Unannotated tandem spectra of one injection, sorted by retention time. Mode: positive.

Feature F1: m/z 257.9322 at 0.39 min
Other peaks (below 20%): 211.206 212.102
Main peaks (above 20% of base peak): 140.967 184.953 197.076 201.180 216.928 235.224 240.180 241.151

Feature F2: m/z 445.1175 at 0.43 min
Other peaks (below 20%): 340.931 400.681 426.898 428.064 436.854
Main peaks (above 20% of base peak): 429.116

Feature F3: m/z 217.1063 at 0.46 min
Other peaks (below 20%): 111.030 128.924 157.133 161.055 188.985 193.818
Main peaks (above 20% of base peak): 155.042 173.013 175.956 199.153

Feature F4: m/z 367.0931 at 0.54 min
Other peaks (below 20%): 215.002 307.164 321.115 323.093 324.940 331.290 350.186
Main peaks (above 20% of base peak): 309.023 339.962 349.245

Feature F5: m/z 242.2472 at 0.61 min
Other peaks (below 20%): 106.083 148.999 182.005 183.069 197.228 200.903 207.187
Main peaks (above 20% of base peak): 197.879 224.070 225.161

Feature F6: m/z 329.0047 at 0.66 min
Other peaks (below 20%): 98.984 209.108
Main peaks (above 20% of base peak): 251.020 252.903 311.119

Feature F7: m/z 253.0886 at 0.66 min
Other peaks (below 20%): 58.990 175.048 177.010
Main peaks (above 20% of base peak): 193.024 195.024 197.144 207.208 211.180 217.218 235.183

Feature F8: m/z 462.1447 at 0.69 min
Other peaks (below 20%): 378.938 401.921 403.034 404.029 405.029 418.823 421.797 445.693
Main peaks (above 20% of base peak): 443.752 445.040

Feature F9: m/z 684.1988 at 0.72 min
Other peaks (below 20%): 341.037 355.070 371.152 445.194 499.511 599.166 639.063 666.029 666.865
Main peaks (above 20% of base peak): 429.049

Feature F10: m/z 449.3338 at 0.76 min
Main peaks (above 20% of base peak): 365.044 387.280 389.146 390.143 405.002 414.652 431.217 432.124 433.205 437.854

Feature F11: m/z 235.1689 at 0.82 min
Other peaks (below 20%): 125.157 133.153 139.099 174.931 177.193 191.020 193.015
Main peaks (above 20% of base peak): 128.919 207.119 217.016

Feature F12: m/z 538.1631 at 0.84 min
Other peaks (below 20%): 281.193 282.120 283.158 452.946 476.530 493.759 519.814 522.369
Main peaks (above 20% of base peak): 505.188 521.183

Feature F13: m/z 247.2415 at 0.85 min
Main peaks (above 20% of base peak): 124.022 135.149 149.072 163.069 177.052 187.040 191.021 207.028 219.182 229.158

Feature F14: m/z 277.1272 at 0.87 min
Other peaks (below 20%): 159.136 177.095 191.210 201.197 202.128 217.240 231.147 241.214
Main peaks (above 20% of base peak): 203.103 259.240

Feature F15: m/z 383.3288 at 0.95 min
Other peaks (below 20%): 211.180 261.273 321.315 323.264 325.188 341.060
Main peaks (above 20% of base peak): 322.654 327.075 365.179 366.243

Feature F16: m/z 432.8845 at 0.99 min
Other peaks (below 20%): 210.939 351.000 387.213 423.789
Main peaks (above 20% of base peak): 320.936 322.927 373.022 414.039 415.193 416.279

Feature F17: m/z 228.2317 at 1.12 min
Other peaks (below 20%): 128.047 146.150 164.935 175.089 186.141
Main peaks (above 20% of base peak): 169.096 170.143 193.155 210.113 211.153

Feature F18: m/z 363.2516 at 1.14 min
Other peaks (below 20%): 129.144 265.153 281.207 282.840 298.120 319.121 346.022
Main peaks (above 20% of base peak): 99.059 247.118 345.002

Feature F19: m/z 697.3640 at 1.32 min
Other peaks (below 20%): 340.282 612.957 675.517 687.644
Main peaks (above 20% of base peak): 577.709 609.940 637.039 653.279 679.115 680.735

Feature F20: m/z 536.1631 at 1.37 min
Other peaks (below 20%): 128.952 147.066 221.084 326.967 341.015 344.975
Main peaks (above 20% of base peak): 149.045 281.050 299.061 415.036

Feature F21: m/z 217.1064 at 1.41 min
Other peaks (below 20%): 111.055 129.030 157.014 158.010 189.121
Main peaks (above 20% of base peak): 155.065 173.108 175.930 199.163

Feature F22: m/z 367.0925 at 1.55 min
Other peaks (below 20%): 123.125 159.165 195.127 235.258 239.239 323.987 326.054
Main peaks (above 20% of base peak): 309.076 340.081 349.171

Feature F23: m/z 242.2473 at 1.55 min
Other peaks (below 20%): 99.987 153.163 156.195 156.974 163.006 165.136 196.939
Main peaks (above 20% of base peak): 197.986 198.981 225.155

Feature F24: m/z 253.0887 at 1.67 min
Other peaks (below 20%): 141.017 175.030 179.228 193.071 211.958
Main peaks (above 20% of base peak): 195.214 207.201 211.070 217.166 235.219

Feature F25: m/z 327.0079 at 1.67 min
Other peaks (below 20%): 175.018 177.017 266.779 282.976 290.270 309.193 310.136
Main peaks (above 20% of base peak): 250.950

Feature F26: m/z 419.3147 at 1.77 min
Other peaks (below 20%): 279.281 336.896
Main peaks (above 20% of base peak): 149.095 167.033 275.165 293.227 358.983 374.976 401.066 402.132

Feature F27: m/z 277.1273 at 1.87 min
Other peaks (below 20%): 189.015 234.239
Main peaks (above 20% of base peak): 149.049 183.166 203.043 217.118 219.023 221.186 235.212 259.103

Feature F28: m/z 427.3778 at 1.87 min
Other peaks (below 20%): 110.905 203.106 315.288 367.425 409.401 410.353
Main peaks (above 20% of base peak): 128.968 185.085 269.159 287.100

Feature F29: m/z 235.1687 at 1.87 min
Other peaks (below 20%): 123.886 128.959 151.133 165.027 175.219 176.035 189.081 199.101
Main peaks (above 20% of base peak): 193.042 217.130

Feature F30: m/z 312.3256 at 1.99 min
Other peaks (below 20%): 207.109 228.065 235.194 271.135 276.197
Main peaks (above 20% of base peak): 253.174 270.014 277.215 294.191 295.089

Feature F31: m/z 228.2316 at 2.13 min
Other peaks (below 20%): 133.111
Main peaks (above 20% of base peak): 97.868 108.061 126.089 128.001 158.181 169.029 193.248 200.018 210.144

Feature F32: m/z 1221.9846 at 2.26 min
Main peaks (above 20% of base peak): 770.693 1047.405 1119.477 1133.172 1136.409 1155.710 1167.895

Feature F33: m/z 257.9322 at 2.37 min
Other peaks (below 20%): 117.146 175.111 211.119
Main peaks (above 20% of base peak): 184.180 197.138 198.040 216.929 239.221 240.162 241.168

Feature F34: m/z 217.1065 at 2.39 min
Other peaks (below 20%): 111.012 129.101 157.060 158.009 189.167 200.106
Main peaks (above 20% of base peak): 155.030 173.065 176.012 199.021

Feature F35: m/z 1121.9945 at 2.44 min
Other peaks (below 20%): 982.319 989.090 1037.315
Main peaks (above 20% of base peak): 991.882 1024.485 1035.543 1058.973 1086.691 1095.411

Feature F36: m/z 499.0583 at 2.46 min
Other peaks (below 20%): 395.201 414.877 439.660
Main peaks (above 20% of base peak): 366.023 438.837 454.904 477.084 478.289 480.893 481.885

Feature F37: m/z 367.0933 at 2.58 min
Other peaks (below 20%): 123.135 227.141 261.165 268.915 293.196 307.079 322.990
Main peaks (above 20% of base peak): 309.002 340.138 349.324

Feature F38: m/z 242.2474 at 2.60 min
Other peaks (below 20%): 114.994 196.937 206.181 236.950
Main peaks (above 20% of base peak): 162.935 198.003 201.063 201.941 224.251 225.217

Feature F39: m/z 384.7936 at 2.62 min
Main peaks (above 20% of base peak): 164.877 264.889 284.908 286.886 325.182 343.667 366.701 367.384 375.817 376.727

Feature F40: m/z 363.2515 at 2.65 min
Other peaks (below 20%): 179.111 263.178 300.908 320.923 363.254
Main peaks (above 20% of base peak): 99.115 303.053 345.107 346.085 346.734

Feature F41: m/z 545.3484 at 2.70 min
Other peaks (below 20%): 351.229 369.266 372.870 425.266 447.131 487.340 533.636
Main peaks (above 20% of base peak): 527.458 528.351 536.699

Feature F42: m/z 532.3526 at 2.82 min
Other peaks (below 20%): 319.109 532.354
Main peaks (above 20% of base peak): 375.172 431.234 487.297

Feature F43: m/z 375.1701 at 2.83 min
Main peaks (above 20% of base peak): 263.047 319.109 375.172

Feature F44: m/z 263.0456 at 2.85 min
Other peaks (below 20%): 123.070 149.170 161.101 203.146 217.154 221.236 235.114 244.208
Main peaks (above 20% of base peak): 227.146 245.150

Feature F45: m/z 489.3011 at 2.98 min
Other peaks (below 20%): 133.085 263.045 264.049 265.052 319.109 375.171
Main peaks (above 20% of base peak): 320.112 321.115 376.174 377.177

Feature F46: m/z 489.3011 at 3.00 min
Other peaks (below 20%): 376.244 377.240 480.757
Main peaks (above 20% of base peak): 432.363 433.304

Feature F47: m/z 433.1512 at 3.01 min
Other peaks (below 20%): 215.161 223.088 244.955 335.256 376.196
Main peaks (above 20% of base peak): 279.088 321.029 377.134 415.280 416.286

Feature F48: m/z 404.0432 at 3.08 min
Other peaks (below 20%): 325.143 359.279 368.222
Main peaks (above 20% of base peak): 341.227 347.168 348.254 369.282 385.305 386.243 387.183

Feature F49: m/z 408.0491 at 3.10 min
Other peaks (below 20%): 306.197 345.314 389.348 391.351 399.817
Main peaks (above 20% of base peak): 304.186 305.195 390.315 399.045

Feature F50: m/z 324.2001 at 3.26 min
Other peaks (below 20%): 175.034 176.037 176.065 195.099 235.130 250.113 265.104 265.141 266.108
Main peaks (above 20% of base peak): 160.034

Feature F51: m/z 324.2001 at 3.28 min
Main peaks (above 20% of base peak): 160.034 176.063 193.065 242.082 243.017 251.189 265.197 267.127 306.239 307.237

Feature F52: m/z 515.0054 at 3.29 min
Main peaks (above 20% of base peak): 104.992 186.995 268.998

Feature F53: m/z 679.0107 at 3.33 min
Other peaks (below 20%): 513.891 531.313 597.123 621.196 628.536 635.228 661.515
Main peaks (above 20% of base peak): 515.045

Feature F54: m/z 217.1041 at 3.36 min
Other peaks (below 20%): 83.017 113.126 124.881 170.181 189.153 198.064
Main peaks (above 20% of base peak): 155.007 173.181 199.237 200.142

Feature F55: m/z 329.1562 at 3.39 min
Other peaks (below 20%): 98.984 123.041 183.062 195.099 197.078 226.886
Main peaks (above 20% of base peak): 137.057 181.083 255.120 329.156

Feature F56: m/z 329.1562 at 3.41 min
Other peaks (below 20%): 183.033 250.959 283.203 284.171
Main peaks (above 20% of base peak): 136.938 181.081 195.055 197.064 253.002 255.085

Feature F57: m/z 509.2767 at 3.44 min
Other peaks (below 20%): 391.084 445.325 449.231 452.199 454.222 487.286
Main peaks (above 20% of base peak): 450.933 453.323 491.380 492.175

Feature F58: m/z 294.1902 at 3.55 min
Other peaks (below 20%): 99.009 123.122 220.127 236.211 258.253 262.216
Main peaks (above 20% of base peak): 101.006 231.164 276.205 277.127

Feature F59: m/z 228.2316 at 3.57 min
Other peaks (below 20%): 102.113 126.128 155.069 182.109 197.995
Main peaks (above 20% of base peak): 165.058 170.194 185.224 192.221 210.198

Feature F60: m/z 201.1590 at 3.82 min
Other peaks (below 20%): 101.996 123.034 153.068 173.130
Main peaks (above 20% of base peak): 74.046 138.057 156.087 168.127 171.068 183.091

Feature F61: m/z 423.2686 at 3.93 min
Other peaks (below 20%): 147.181 228.003 275.007 298.052 358.096 374.026 385.218 385.242 391.385
Main peaks (above 20% of base peak): 223.105

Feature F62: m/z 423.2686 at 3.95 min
Main peaks (above 20% of base peak): 223.112 251.149 335.201 347.365 349.131 363.285 365.257 405.327 406.316 414.714

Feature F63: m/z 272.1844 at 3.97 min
Other peaks (below 20%): 123.064 138.986 140.073 156.077 157.096 196.936 198.073 257.125
Main peaks (above 20% of base peak): 254.165 255.123

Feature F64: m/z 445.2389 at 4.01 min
Other peaks (below 20%): 136.950 239.092 385.368
Main peaks (above 20% of base peak): 181.080 195.044 253.128 311.206 313.187 371.214 429.170

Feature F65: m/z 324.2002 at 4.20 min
Main peaks (above 20% of base peak): 140.143 171.150 210.081 266.105 267.120 289.180 297.049 306.200 306.249 307.192

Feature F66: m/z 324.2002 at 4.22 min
Other peaks (below 20%): 263.931 265.097 266.214 305.362
Main peaks (above 20% of base peak): 193.118 251.246 267.207 289.247 306.250 307.240

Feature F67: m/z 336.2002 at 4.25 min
Other peaks (below 20%): 115.085 157.036 204.162 251.185 295.057
Main peaks (above 20% of base peak): 123.010 278.240 301.266 318.297 319.263

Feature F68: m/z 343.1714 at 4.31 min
Other peaks (below 20%): 122.967 137.033 181.071 183.054 197.051 211.160 325.286
Main peaks (above 20% of base peak): 195.073 255.132 269.105

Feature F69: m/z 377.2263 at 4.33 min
Other peaks (below 20%): 174.185 233.110 301.311 331.183 341.368 368.924
Main peaks (above 20% of base peak): 321.263 342.300 359.241 360.337

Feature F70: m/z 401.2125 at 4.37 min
Other peaks (below 20%): 239.076 255.062 341.204 383.335
Main peaks (above 20% of base peak): 181.018 195.024 253.107 269.052 313.156 327.229

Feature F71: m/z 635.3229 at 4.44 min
Other peaks (below 20%): 387.415 392.122 515.451 547.463 575.468 600.274 627.019
Main peaks (above 20% of base peak): 329.171 617.540 618.566

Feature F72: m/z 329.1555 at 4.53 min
Other peaks (below 20%): 136.995 139.000 181.039 195.071 253.001 311.203
Main peaks (above 20% of base peak): 183.019 197.068 255.118 269.160

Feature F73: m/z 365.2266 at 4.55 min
Other peaks (below 20%): 251.231 277.151 293.169 305.206 319.331 329.307 333.400
Main peaks (above 20% of base peak): 307.170 347.239 348.348

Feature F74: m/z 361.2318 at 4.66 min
Other peaks (below 20%): 239.288 253.100 271.208 301.250 305.190 316.244 325.299 326.281
Main peaks (above 20% of base peak): 343.263 344.202

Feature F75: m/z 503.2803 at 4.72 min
Other peaks (below 20%): 181.014 239.041 313.137
Main peaks (above 20% of base peak): 195.014 253.074 311.141 369.204 371.194 429.255 443.290

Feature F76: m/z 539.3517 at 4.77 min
Other peaks (below 20%): 157.038 427.262 521.453 522.275
Main peaks (above 20% of base peak): 122.978 181.078 214.997 445.201 463.365 481.437

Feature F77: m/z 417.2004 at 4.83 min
Other peaks (below 20%): 181.091 285.165 357.275 359.305 408.459
Main peaks (above 20% of base peak): 329.299 332.236 343.313 399.369 400.335

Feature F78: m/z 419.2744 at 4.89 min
Main peaks (above 20% of base peak): 127.087 275.155 292.340 293.108 320.151 361.205 374.329 401.272 402.179 410.379

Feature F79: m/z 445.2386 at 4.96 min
Other peaks (below 20%): 239.091 255.110 429.108
Main peaks (above 20% of base peak): 181.035 195.036 253.095 311.190 313.183 371.193 385.251

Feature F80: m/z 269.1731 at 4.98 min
Other peaks (below 20%): 105.033 109.101 163.148 195.100 233.153 251.164
Main peaks (above 20% of base peak): 123.117 165.164 209.153 269.171

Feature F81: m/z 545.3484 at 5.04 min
Main peaks (above 20% of base peak): 237.127 295.225 353.343 413.381 429.426 471.508 485.445 527.451 528.292 536.621

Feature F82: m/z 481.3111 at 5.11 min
Other peaks (below 20%): 157.094 181.068 215.066 369.236 371.335 421.294 463.500
Main peaks (above 20% of base peak): 387.276 405.250 423.269

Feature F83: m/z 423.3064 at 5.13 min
Other peaks (below 20%): 213.168 215.056 291.235 329.325 335.227 363.220 378.352
Main peaks (above 20% of base peak): 347.219 365.286 405.299

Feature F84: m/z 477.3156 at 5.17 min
Main peaks (above 20% of base peak): 139.100 157.045 211.044 269.260 383.265 401.372 419.322 459.208 460.309 468.900

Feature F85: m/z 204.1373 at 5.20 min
Other peaks (below 20%): 148.083 159.115 162.135 164.920 175.075 176.078 176.142 186.136 187.116
Main peaks (above 20% of base peak): 204.136

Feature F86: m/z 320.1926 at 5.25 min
Other peaks (below 20%): 97.011 126.962 167.059 237.193 262.856 264.018
Main peaks (above 20% of base peak): 245.116 285.070 302.257 303.184

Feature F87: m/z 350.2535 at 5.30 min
Other peaks (below 20%): 192.915 194.130 210.138 224.163 262.225 322.332
Main peaks (above 20% of base peak): 292.216 293.193 332.205 333.216

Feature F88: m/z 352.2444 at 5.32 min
Other peaks (below 20%): 194.136 262.289 292.330 293.234 306.230 320.304
Main peaks (above 20% of base peak): 294.268 295.298 334.364 335.323

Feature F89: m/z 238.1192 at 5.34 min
Other peaks (below 20%): 196.090 203.133 219.196
Main peaks (above 20% of base peak): 156.074 180.050 220.145 221.102

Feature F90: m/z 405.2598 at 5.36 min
Other peaks (below 20%): 140.143 254.122 304.148 342.209 347.239 359.177 369.315 388.099
Main peaks (above 20% of base peak): 360.168 387.078

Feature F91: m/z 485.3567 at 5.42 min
Other peaks (below 20%): 102.015 253.145 293.182 303.173 353.331 424.382
Main peaks (above 20% of base peak): 184.127 302.224 411.308 425.350

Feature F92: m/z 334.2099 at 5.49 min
Other peaks (below 20%): 260.195 293.338 317.322
Main peaks (above 20% of base peak): 251.098 316.225

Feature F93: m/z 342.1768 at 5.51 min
Other peaks (below 20%): 236.246 250.139 254.182 279.189 297.221 307.255 310.301
Main peaks (above 20% of base peak): 91.059 324.218 325.257

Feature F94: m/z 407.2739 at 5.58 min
Other peaks (below 20%): 140.143
Main peaks (above 20% of base peak): 220.108 221.112 251.125 304.165 305.169 322.174 323.179 349.197 389.228

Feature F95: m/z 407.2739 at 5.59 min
Other peaks (below 20%): 331.352 333.204 347.214 349.313 362.326 371.279 390.343
Main peaks (above 20% of base peak): 304.227 305.214 389.331

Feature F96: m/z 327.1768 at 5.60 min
Other peaks (below 20%): 98.984 123.041 195.099 221.114 235.130 267.156 295.151
Main peaks (above 20% of base peak): 177.088 253.141 327.178

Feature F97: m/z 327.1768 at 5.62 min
Main peaks (above 20% of base peak): 123.019 177.045 195.079 235.132 239.145 250.997 253.166 267.219 295.143 309.238

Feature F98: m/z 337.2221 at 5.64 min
Other peaks (below 20%): 277.169 279.169
Main peaks (above 20% of base peak): 292.241 319.238 320.321

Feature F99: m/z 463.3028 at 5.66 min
Other peaks (below 20%): 157.137 172.142 454.202
Main peaks (above 20% of base peak): 171.093 364.237 369.246 387.154 405.242 445.254 446.079

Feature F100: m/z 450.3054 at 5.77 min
Other peaks (below 20%): 292.279 365.226 387.231 391.388 415.295 433.336
Main peaks (above 20% of base peak): 392.319 394.186 432.357 441.902

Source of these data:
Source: Homo sapiens
Acquired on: LTQ Orbitrap Velos
This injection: material: Calu-3 2B4 cells; method: lipidomics, positive mode; treatment: icMERS-CoV infection; time: 18 hours
Study: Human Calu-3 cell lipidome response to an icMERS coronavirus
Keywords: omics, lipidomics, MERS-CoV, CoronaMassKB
